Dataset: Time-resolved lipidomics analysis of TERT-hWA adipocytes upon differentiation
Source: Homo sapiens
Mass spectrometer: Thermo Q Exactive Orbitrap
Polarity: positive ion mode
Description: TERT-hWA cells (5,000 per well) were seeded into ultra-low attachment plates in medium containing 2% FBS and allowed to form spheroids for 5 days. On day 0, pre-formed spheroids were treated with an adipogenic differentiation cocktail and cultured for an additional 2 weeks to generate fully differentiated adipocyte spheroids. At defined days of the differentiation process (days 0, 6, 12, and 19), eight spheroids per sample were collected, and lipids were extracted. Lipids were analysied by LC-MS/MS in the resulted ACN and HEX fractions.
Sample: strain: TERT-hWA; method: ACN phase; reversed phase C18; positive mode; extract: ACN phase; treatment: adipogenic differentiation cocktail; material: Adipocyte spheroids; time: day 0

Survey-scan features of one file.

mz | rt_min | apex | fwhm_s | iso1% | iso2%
560.4235 | 19.72 | 3.7e4 | 21 | - | -
273.1390 | 19.77 | 5.2e4 | 221 | - | -
439.8725 | 19.77 | 4.8e4 | 85 | - | -
877.7261 | 19.81 | 1.1e5 | 19 | 71 | -
872.7716 | 19.81 | 8.6e4 | 24 | 65 | -
886.7690 | 19.81 | 6.0e4 | 464 | - | -
267.2320 | 19.81 | 4.7e4 | 32 | - | -
638.6567 | 19.86 | 4.9e4 | 58 | - | -
392.2288 | 19.90 | 4.5e4 | 13 | - | -
470.8125 | 19.95 | 5.6e4 | 362 | - | -
257.1748 | 19.95 | 4.0e4 | 21 | - | -
489.8764 | 19.95 | 3.8e4 | 19 | - | -
563.3706 | 20.03 | 5.1e4 | 34 | - | -
384.3473 | 20.03 | 4.4e4 | 24 | - | -
322.2955 | 20.08 | 5.2e4 | 48 | - | -
438.3491 | 20.08 | 5.1e4 | 64 | - | -
295.1897 | 20.08 | 4.1e4 | 21 | - | -
604.7904 | 20.12 | 4.3e4 | 13 | - | -
538.8005 | 20.17 | 4.8e4 | 125 | - | -
368.2922 | 20.17 | 4.5e4 | 48 | - | -
555.1770 | 20.17 | 4.5e4 | 27 | - | -
820.7784 | 20.21 | 5.8e4 | 80 | - | -
400.9034 | 20.21 | 4.1e4 | 21 | - | -
305.1722 | 20.26 | 4.6e4 | 19 | - | -
538.1454 | 20.26 | 4.4e4 | 24 | - | -
252.0507 | 20.26 | 4.0e4 | 16 | - | -
672.5263 | 20.30 | 4.3e4 | 24 | - | -
327.3818 | 20.34 | 5.5e4 | 120 | - | -
468.8902 | 20.34 | 4.9e4 | 32 | - | -
613.1836 | 20.34 | 4.5e4 | 32 | - | -
682.8070 | 20.39 | 1.2e5 | 904 | - | -
319.2845 | 20.39 | 4.9e4 | 117 | - | -
913.7876 | 20.39 | 4.7e4 | 27 | - | -
615.5805 | 20.39 | 4.4e4 | 32 | - | -
693.8371 | 20.39 | 4.2e4 | 19 | - | -
462.1472 | 20.43 | 7.5e4 | 167 | - | -
253.1050 | 20.43 | 5.0e4 | 56 | - | -
379.2531 | 20.43 | 4.9e4 | 101 | - | -
285.9648 | 20.43 | 4.5e4 | 32 | - | -
336.2382 | 20.43 | 4.3e4 | 19 | - | -
694.8330 | 20.48 | 8.8e4 | 894 | - | -
353.1939 | 20.48 | 4.1e4 | 40 | - | -
287.9618 | 20.48 | 4.0e4 | 26 | - | -
838.8394 | 20.52 | 1.4e5 | 841 | - | -
353.1574 | 20.52 | 5.8e4 | 114 | - | -
421.8890 | 20.52 | 4.9e4 | 48 | - | -
954.7563 | 20.52 | 4.5e4 | 27 | - | -
289.1775 | 20.52 | 4.3e4 | 69 | - | -
346.0321 | 20.56 | 5.7e4 | 439 | - | -
295.1900 | 20.56 | 4.4e4 | 13 | - | -
350.2178 | 20.56 | 4.4e4 | 21 | - | -
283.9732 | 20.56 | 4.3e4 | 34 | - | -
329.2302 | 20.61 | 5.7e4 | 498 | - | -
845.8003 | 20.61 | 5.0e4 | 42 | - | -
300.1137 | 20.61 | 4.4e4 | 16 | - | -
848.7700 | 20.65 | 1.1e5 | 34 | - | -
363.9302 | 20.65 | 1.0e5 | 880 | - | -
853.7264 | 20.65 | 1.0e5 | 32 | 61 | -
305.2522 | 20.65 | 7.0e4 | 66 | - | -
402.3583 | 20.65 | 5.3e4 | 606 | - | -
344.1856 | 20.65 | 5.3e4 | 53 | - | -
830.8082 | 20.65 | 5.3e4 | 125 | - | -
400.9033 | 20.65 | 4.9e4 | 19 | - | -
276.1445 | 20.65 | 4.8e4 | 21 | - | -
464.2937 | 20.65 | 4.3e4 | 72 | - | -
625.8494 | 20.65 | 4.3e4 | 16 | - | -
964.7859 | 20.70 | 7.1e4 | 814 | - | -
538.1641 | 20.70 | 5.4e4 | 109 | - | -
601.4717 | 20.70 | 4.8e4 | 53 | - | -
400.2977 | 20.70 | 4.7e4 | 34 | - | -
385.2929 | 20.70 | 4.5e4 | 21 | - | -
626.8453 | 20.74 | 1.2e5 | 920 | - | -
895.7166 | 20.74 | 7.1e4 | 13 | - | -
606.7878 | 20.74 | 4.6e4 | 53 | - | -
264.9286 | 20.79 | 8.4e4 | 974 | - | -
536.8035 | 20.79 | 5.0e4 | 95 | - | -
439.8724 | 20.79 | 4.5e4 | 13 | - | -
735.5400 | 20.83 | 1.3e5 | 13 | 64 | -
730.5850 | 20.83 | 6.4e4 | 11 | - | -
429.3194 | 20.83 | 6.2e4 | 285 | - | -
337.1625 | 20.83 | 6.1e4 | 162 | - | -
309.2837 | 20.83 | 5.6e4 | 322 | - | -
381.3413 | 20.83 | 5.2e4 | 87 | - | -
301.1630 | 20.83 | 4.6e4 | 50 | - | -
833.2423 | 20.83 | 4.3e4 | 69 | - | -
274.1886 | 20.87 | 4.7e4 | 146 | - | -
286.1652 | 20.87 | 4.7e4 | 27 | - | -
558.8577 | 20.92 | 1.4e5 | 896 | - | -
849.7737 | 20.92 | 7.6e4 | 29 | - | -
399.1785 | 20.92 | 6.1e4 | 841 | - | -
635.8803 | 20.92 | 5.8e4 | 64 | - | -
288.2254 | 20.92 | 4.4e4 | 29 | - | -
796.7401 | 20.96 | 6.9e4 | 13 | - | -
672.5264 | 20.96 | 5.7e4 | 19 | - | -
801.6947 | 21.01 | 6.2e4 | 11 | - | -
499.9054 | 21.05 | 9.2e4 | 901 | - | -
684.8041 | 21.05 | 8.2e4 | 917 | - | -
709.8259 | 21.05 | 7.7e4 | 888 | - | -
488.9563 | 21.05 | 7.3e4 | 567 | - | -
777.8133 | 21.05 | 6.7e4 | 806 | - | -
274.1714 | 21.05 | 6.6e4 | 186 | - | -
1032.7732 | 21.05 | 4.7e4 | 106 | - | -
464.2936 | 21.05 | 4.7e4 | 48 | - | -
291.1568 | 21.05 | 4.7e4 | 42 | - | -
563.3709 | 21.05 | 4.6e4 | 13 | - | -
402.3582 | 21.05 | 4.5e4 | 32 | - | -
407.2797 | 21.05 | 4.2e4 | 24 | - | -
665.4610 | 21.09 | 5.6e4 | 130 | - | -
427.2461 | 21.09 | 5.5e4 | 215 | - | -
355.1733 | 21.09 | 4.6e4 | 26 | - | -
432.9191 | 21.09 | 4.4e4 | 24 | - | -
316.2121 | 21.14 | 5.5e4 | 210 | - | -
291.1936 | 21.14 | 5.5e4 | 80 | - | -
431.2388 | 21.14 | 4.9e4 | 16 | - | -
761.8234 | 21.14 | 4.8e4 | 16 | - | -
604.7910 | 21.18 | 5.0e4 | 32 | - | -
341.0939 | 21.18 | 5.0e4 | 72 | - | -
289.1776 | 21.18 | 5.0e4 | 16 | - | -
295.1901 | 21.18 | 4.2e4 | 29 | - | -
341.2672 | 21.18 | 4.2e4 | 32 | - | -
651.8674 | 21.23 | 1.0e5 | 861 | - | -
276.2174 | 21.23 | 5.7e4 | 810 | - | -
263.0819 | 21.23 | 4.5e4 | 37 | - | -
562.5203 | 21.23 | 4.3e4 | 19 | - | -
368.2922 | 21.32 | 5.7e4 | 53 | - | -
613.1837 | 21.32 | 5.5e4 | 27 | - | -
555.1775 | 21.32 | 5.2e4 | 56 | - | -
327.3819 | 21.32 | 4.8e4 | 29 | - | -
845.7999 | 21.32 | 4.4e4 | 16 | - | -
301.1631 | 21.36 | 4.0e4 | 11 | - | -
752.7914 | 21.40 | 6.9e4 | 867 | - | -
628.1937 | 21.40 | 5.6e4 | 21 | - | -
820.7785 | 21.40 | 5.3e4 | 29 | - | -
263.1625 | 21.40 | 4.0e4 | 21 | - | -
702.5372 | 21.45 | 5.9e4 | 138 | - | -
833.2427 | 21.45 | 4.6e4 | 34 | - | -
923.7462 | 21.49 | 7.9e4 | 13 | - | -
560.4235 | 21.49 | 5.4e4 | 40 | - | -
279.1209 | 21.49 | 5.4e4 | 202 | - | -
339.1784 | 21.49 | 5.2e4 | 21 | - | -
556.9443 | 21.49 | 5.1e4 | 80 | - | -
439.8723 | 21.49 | 4.6e4 | 40 | - | -
353.1940 | 21.49 | 4.5e4 | 37 | - | -
371.1014 | 21.49 | 4.1e4 | 37 | - | -
672.5265 | 21.54 | 5.3e4 | 34 | - | -
810.7531 | 21.58 | 7.2e4 | 90 | - | -
274.1887 | 21.58 | 5.8e4 | 58 | - | -
273.1390 | 21.58 | 5.7e4 | 29 | - | -
326.2543 | 21.58 | 5.5e4 | 109 | - | -
631.8097 | 21.58 | 4.3e4 | 40 | - | -
456.2306 | 21.62 | 5.2e4 | 40 | - | -
421.8891 | 21.62 | 4.9e4 | 77 | - | -
638.6573 | 21.62 | 4.7e4 | 37 | - | -
392.2288 | 21.62 | 4.5e4 | 34 | - | -
304.2124 | 21.62 | 4.3e4 | 24 | - | -
897.7313 | 21.67 | 6.3e4 | 11 | - | -
408.2312 | 21.67 | 6.0e4 | 45 | - | -
563.3707 | 21.67 | 6.0e4 | 69 | - | -
309.2838 | 21.67 | 5.7e4 | 61 | - | -
279.1803 | 21.67 | 5.2e4 | 263 | - | -
400.2974 | 21.67 | 5.0e4 | 77 | - | -
350.2180 | 21.67 | 4.9e4 | 16 | - | -
341.2670 | 21.67 | 4.6e4 | 40 | - | -
252.0506 | 21.67 | 4.2e4 | 21 | - | -
301.1636 | 21.67 | 4.2e4 | 32 | - | -
269.0745 | 21.71 | 6.4e4 | 897 | - | -
348.2021 | 21.71 | 5.0e4 | 117 | - | -
845.8012 | 21.71 | 4.8e4 | 21 | - | -
257.2114 | 21.71 | 4.4e4 | 48 | - | -
672.7784 | 21.76 | 4.5e4 | 53 | - | -
606.7879 | 21.76 | 4.3e4 | 21 | - | -
306.2426 | 21.80 | 6.2e4 | 21 | - | -
850.7865 | 21.85 | 1.2e5 | 19 | 58 | -
492.4423 | 21.85 | 4.6e4 | 24 | - | -
384.3476 | 21.85 | 4.1e4 | 29 | - | -
855.7422 | 21.89 | 1.2e5 | 16 | 63 | -
538.1646 | 21.89 | 5.2e4 | 19 | - | -
315.1499 | 21.89 | 5.0e4 | 130 | - | -
377.2690 | 21.89 | 4.9e4 | 82 | - | -
336.2384 | 21.89 | 4.7e4 | 37 | - | -
339.1783 | 21.89 | 4.5e4 | 21 | - | -
295.1900 | 21.93 | 5.0e4 | 29 | - | -
495.8344 | 21.98 | 5.5e4 | 180 | - | -
635.8801 | 22.02 | 5.6e4 | 85 | - | -
258.2068 | 22.02 | 5.3e4 | 791 | - | -
583.8799 | 22.11 | 1.6e5 | 901 | - | -
818.7818 | 22.11 | 7.5e4 | 896 | - | -
824.7704 | 22.11 | 6.9e4 | 16 | - | -
267.2686 | 22.11 | 5.8e4 | 172 | - | -
829.7268 | 22.11 | 5.8e4 | 16 | - | -
286.2744 | 22.11 | 4.8e4 | 164 | - | -
601.4727 | 22.11 | 4.3e4 | 24 | - | -
571.4361 | 22.15 | 6.6e4 | 247 | - | -
855.8295 | 22.15 | 4.5e4 | 40 | - | -
295.9427 | 22.20 | 5.0e4 | 383 | - | -
344.1858 | 22.24 | 6.6e4 | 21 | - | -
563.8223 | 22.24 | 5.4e4 | 58 | - | -
470.8127 | 22.24 | 5.2e4 | 48 | - | -
326.2543 | 22.24 | 4.8e4 | 48 | - | -
562.5207 | 22.29 | 4.9e4 | 66 | - | -
625.8495 | 22.29 | 4.8e4 | 29 | - | -
252.0507 | 22.29 | 4.3e4 | 32 | - | -
391.2582 | 22.29 | 3.8e4 | 24 | - | -
369.2979 | 22.33 | 4.5e4 | 32 | - | -
463.1314 | 22.33 | 4.5e4 | 48 | - | -
295.1897 | 22.33 | 4.2e4 | 32 | - | -
334.2229 | 22.38 | 4.5e4 | 48 | - | -
538.1457 | 22.42 | 5.4e4 | 34 | - | -
280.1756 | 22.42 | 4.7e4 | 16 | - | -
385.2925 | 22.42 | 4.0e4 | 45 | - | -
300.2537 | 22.46 | 6.2e4 | 278 | - | -
845.8008 | 22.46 | 4.6e4 | 66 | - | -
262.0507 | 22.46 | 4.3e4 | 34 | - | -
371.8850 | 22.46 | 3.9e4 | 19 | - | -
480.1584 | 22.51 | 5.9e4 | 101 | - | -
300.1138 | 22.51 | 5.4e4 | 29 | - | -
709.5158 | 22.51 | 5.3e4 | 16 | - | -
538.1644 | 22.51 | 5.3e4 | 34 | - | -
289.1777 | 22.51 | 4.6e4 | 19 | - | -
265.1050 | 22.55 | 5.9e4 | 146 | - | -
330.2641 | 22.55 | 4.8e4 | 64 | - | -
974.8147 | 22.55 | 4.6e4 | 109 | - | -
322.2228 | 22.55 | 4.2e4 | 16 | - | -
614.8195 | 22.60 | 1.5e5 | 917 | - | -
321.2406 | 22.60 | 5.7e4 | 273 | - | -
379.2531 | 22.60 | 5.6e4 | 183 | - | -
489.8767 | 22.60 | 5.1e4 | 64 | - | -
319.2846 | 22.60 | 5.0e4 | 130 | - | -
421.8890 | 22.60 | 4.7e4 | 48 | - | -
672.5262 | 22.60 | 4.7e4 | 32 | - | -
330.9004 | 22.64 | 4.7e4 | 16 | - | -
341.0937 | 22.64 | 4.6e4 | 16 | - | -
762.8207 | 22.68 | 6.9e4 | 897 | - | -
400.2975 | 22.68 | 5.9e4 | 48 | - | -
352.2337 | 22.68 | 5.5e4 | 450 | - | -
405.2642 | 22.68 | 4.6e4 | 26 | - | -
456.2303 | 22.73 | 5.8e4 | 53 | - | -
268.1546 | 22.73 | 4.1e4 | 13 | - | -
904.8335 | 22.77 | 7.9e4 | 40 | 70 | -
355.2815 | 22.77 | 7.1e4 | 673 | - | -
556.9441 | 22.77 | 6.2e4 | 85 | - | -
787.8419 | 22.77 | 6.2e4 | 777 | - | -
353.1940 | 22.77 | 5.1e4 | 40 | - | -
309.2837 | 22.77 | 5.0e4 | 42 | - | -
613.1843 | 22.77 | 4.5e4 | 21 | - | -
909.7897 | 22.82 | 9.2e4 | 42 | - | -
830.8089 | 22.82 | 5.5e4 | 32 | - | -
327.3820 | 22.86 | 5.2e4 | 135 | - | -
253.1206 | 22.86 | 5.1e4 | 24 | - | -
326.2543 | 22.91 | 5.2e4 | 45 | - | -
307.3042 | 22.91 | 4.8e4 | 26 | - | -
329.2304 | 22.91 | 4.7e4 | 77 | - | -
306.2425 | 22.95 | 5.7e4 | 204 | - | -
297.2792 | 22.95 | 4.4e4 | 37 | - | -
357.2038 | 23.04 | 5.3e4 | 164 | - | -
334.2227 | 23.04 | 4.7e4 | 34 | - | -
409.2720 | 23.04 | 4.6e4 | 74 | - | -
585.4776 | 23.04 | 4.4e4 | 34 | - | -
349.2371 | 23.08 | 5.2e4 | 32 | - | -
304.2123 | 23.13 | 4.6e4 | 48 | - | -
295.9427 | 23.13 | 4.5e4 | 56 | - | -
268.1547 | 23.17 | 5.2e4 | 21 | - | -
291.1936 | 23.17 | 4.7e4 | 24 | - | -
538.8004 | 23.21 | 5.1e4 | 164 | - | -
286.1652 | 23.21 | 4.4e4 | 24 | - | -
283.9732 | 23.26 | 5.1e4 | 77 | - | -
628.1936 | 23.30 | 5.5e4 | 26 | - | -
374.3270 | 23.30 | 5.0e4 | 34 | - | -
322.2229 | 23.30 | 4.6e4 | 24 | - | -
392.2289 | 23.35 | 5.1e4 | 26 | - | -
407.2797 | 23.35 | 4.2e4 | 34 | - | -
274.1716 | 23.43 | 5.6e4 | 40 | - | -
291.1568 | 23.43 | 4.6e4 | 19 | - | -
833.2422 | 23.43 | 4.5e4 | 48 | - | -
631.8098 | 23.43 | 4.1e4 | 24 | - | -
457.3504 | 23.43 | 4.1e4 | 32 | - | -
709.5165 | 23.43 | 4.0e4 | 19 | - | -
284.2223 | 23.48 | 4.6e4 | 26 | - | -
257.2114 | 23.48 | 4.6e4 | 21 | - | -
253.1206 | 23.48 | 4.3e4 | 21 | - | -
369.2973 | 23.48 | 4.2e4 | 19 | - | -
555.1772 | 23.52 | 5.4e4 | 122 | - | -
463.1317 | 23.52 | 4.6e4 | 21 | - | -
470.8125 | 23.57 | 5.8e4 | 21 | - | -
344.0350 | 23.57 | 5.3e4 | 164 | - | -
377.2688 | 23.57 | 5.2e4 | 77 | - | -
301.1635 | 23.57 | 5.1e4 | 87 | - | -
672.5264 | 23.57 | 4.7e4 | 58 | - | -
606.7879 | 23.57 | 4.6e4 | 34 | - | -
322.2956 | 23.61 | 5.6e4 | 21 | - | -
286.2744 | 23.61 | 5.4e4 | 66 | - | -
276.1445 | 23.61 | 5.0e4 | 42 | - | -
377.3267 | 23.66 | 7.2e4 | 553 | - | -
820.7786 | 23.66 | 5.1e4 | 37 | - | -
341.2670 | 23.70 | 5.0e4 | 64 | - | -
427.2460 | 23.70 | 4.7e4 | 37 | - | -
830.8082 | 23.70 | 4.4e4 | 40 | - | -
429.3195 | 23.79 | 6.4e4 | 193 | - | -
439.8723 | 23.79 | 5.8e4 | 119 | - | -
402.3583 | 23.79 | 5.8e4 | 156 | - | -
353.1939 | 23.79 | 4.7e4 | 40 | - | -
257.1748 | 23.79 | 4.7e4 | 42 | - | -
371.8851 | 23.79 | 4.2e4 | 34 | - | -
638.6568 | 23.83 | 5.3e4 | 109 | - | -
462.1471 | 23.88 | 7.2e4 | 169 | - | -
538.1641 | 23.88 | 5.7e4 | 79 | - | -
291.1567 | 23.88 | 4.3e4 | 13 | - | -
268.1991 | 23.92 | 5.1e4 | 11 | - | -
478.9272 | 23.92 | 4.9e4 | 32 | - | -
341.0938 | 23.92 | 4.8e4 | 61 | - | -
322.2228 | 23.92 | 4.6e4 | 29 | - | -
641.8385 | 23.96 | 9.6e4 | 928 | - | -
562.5204 | 23.96 | 5.4e4 | 66 | - | -
326.2543 | 23.96 | 5.3e4 | 64 | - | -
311.2948 | 23.96 | 5.0e4 | 42 | - | -
330.2640 | 24.01 | 5.3e4 | 27 | - | -
306.2640 | 24.05 | 5.0e4 | 24 | - | -
258.2069 | 24.05 | 5.0e4 | 13 | - | -
384.3474 | 24.05 | 4.3e4 | 19 | - | -
514.8761 | 24.10 | 5.2e4 | 53 | - | -
344.1857 | 24.10 | 4.8e4 | 34 | - | -
560.4236 | 24.14 | 5.5e4 | 106 | - | -
289.1776 | 24.14 | 5.1e4 | 69 | - | -
635.8804 | 24.14 | 5.0e4 | 61 | - | -
332.9158 | 24.14 | 4.3e4 | 21 | - | -
295.1899 | 24.18 | 5.9e4 | 114 | - | -
556.9443 | 24.18 | 4.7e4 | 19 | - | -
349.2371 | 24.23 | 4.8e4 | 29 | - | -
439.8723 | 24.23 | 4.7e4 | 21 | - | -
334.2952 | 24.27 | 5.0e4 | 26 | - | -
378.3215 | 24.27 | 4.5e4 | 29 | - | -
421.8890 | 24.27 | 4.4e4 | 16 | - | -
352.1031 | 24.32 | 5.8e4 | 34 | - | -
409.2718 | 24.32 | 4.5e4 | 16 | - | -
353.2298 | 24.32 | 4.3e4 | 21 | - | -
303.9852 | 24.36 | 4.3e4 | 29 | - | -
571.4361 | 24.41 | 5.3e4 | 111 | - | -
252.0507 | 24.41 | 5.1e4 | 111 | - | -
257.2114 | 24.41 | 4.9e4 | 19 | - | -
432.9191 | 24.41 | 4.0e4 | 16 | - | -
495.8344 | 24.45 | 5.7e4 | 42 | - | -
820.7781 | 24.45 | 5.3e4 | 27 | - | -
489.8766 | 24.45 | 4.5e4 | 34 | - | -
339.1781 | 24.49 | 5.5e4 | 109 | - | -
300.1810 | 24.49 | 5.4e4 | 215 | - | -
268.2122 | 24.54 | 1.1e5 | 1082 | - | -
274.1714 | 24.54 | 5.7e4 | 64 | - | -
253.1206 | 24.54 | 4.5e4 | 19 | - | -
456.2304 | 24.58 | 5.8e4 | 87 | - | -
563.8222 | 24.58 | 5.4e4 | 101 | - | -
341.0937 | 24.63 | 5.6e4 | 45 | - | -
304.2124 | 24.67 | 4.9e4 | 64 | - | -
672.5265 | 24.67 | 4.8e4 | 45 | - | -
309.2839 | 24.71 | 5.4e4 | 90 | - | -
367.2102 | 24.71 | 4.2e4 | 16 | - | -
295.9426 | 24.76 | 4.8e4 | 29 | - | -
336.2383 | 24.76 | 4.6e4 | 21 | - | -
556.9441 | 24.80 | 5.9e4 | 56 | - | -
387.1357 | 24.80 | 5.1e4 | 21 | - | -
439.8723 | 24.85 | 4.9e4 | 26 | - | -
355.1731 | 24.89 | 5.2e4 | 119 | - | -
391.3111 | 24.89 | 4.1e4 | 26 | - | -
513.3717 | 24.94 | 7.3e4 | 567 | - | -
538.1641 | 24.94 | 5.6e4 | 42 | - | -
268.1991 | 24.94 | 5.0e4 | 24 | - | -
402.3582 | 24.98 | 5.3e4 | 95 | - | -
353.1939 | 25.02 | 5.9e4 | 93 | - | -
400.2973 | 25.02 | 5.5e4 | 74 | - | -
357.2037 | 25.02 | 5.5e4 | 32 | - | -
456.2302 | 25.07 | 6.1e4 | 90 | - | -
613.1835 | 25.07 | 5.3e4 | 50 | - | -
330.2640 | 25.07 | 5.2e4 | 34 | - | -
322.2228 | 25.07 | 4.5e4 | 56 | - | -
267.2686 | 25.11 | 5.8e4 | 45 | - | -
371.8849 | 25.11 | 5.2e4 | 26 | - | -
693.8366 | 25.11 | 4.0e4 | 32 | - | -
441.2106 | 25.16 | 5.8e4 | 222 | - | -
429.3195 | 25.16 | 5.6e4 | 66 | - | -
300.1138 | 25.16 | 5.2e4 | 132 | - | -
319.2845 | 25.16 | 5.1e4 | 132 | - | -
833.2427 | 25.16 | 4.7e4 | 29 | - | -
538.1462 | 25.20 | 5.4e4 | 71 | - | -
606.7876 | 25.20 | 4.9e4 | 11 | - | -
585.4767 | 25.24 | 5.5e4 | 32 | - | -
457.3502 | 25.24 | 4.7e4 | 21 | - | -
341.2670 | 25.24 | 4.5e4 | 29 | - | -
301.9882 | 25.29 | 5.7e4 | 40 | - | -
616.8164 | 25.33 | 9.1e4 | 931 | - | -
374.3270 | 25.33 | 5.9e4 | 24 | - | -
346.0320 | 25.33 | 5.8e4 | 106 | - | -
680.8671 | 25.33 | 5.6e4 | 159 | - | -
408.3323 | 25.33 | 4.3e4 | 24 | - | -
363.3109 | 25.33 | 4.1e4 | 24 | - | -
322.2956 | 25.38 | 5.4e4 | 66 | - | -
286.2744 | 25.38 | 4.7e4 | 24 | - | -
341.9303 | 25.38 | 4.4e4 | 26 | - | -
455.3139 | 25.42 | 6.9e4 | 791 | - | -
439.8722 | 25.42 | 6.1e4 | 50 | - | -
336.2384 | 25.42 | 4.9e4 | 21 | - | -
362.2273 | 25.46 | 5.5e4 | 53 | - | -
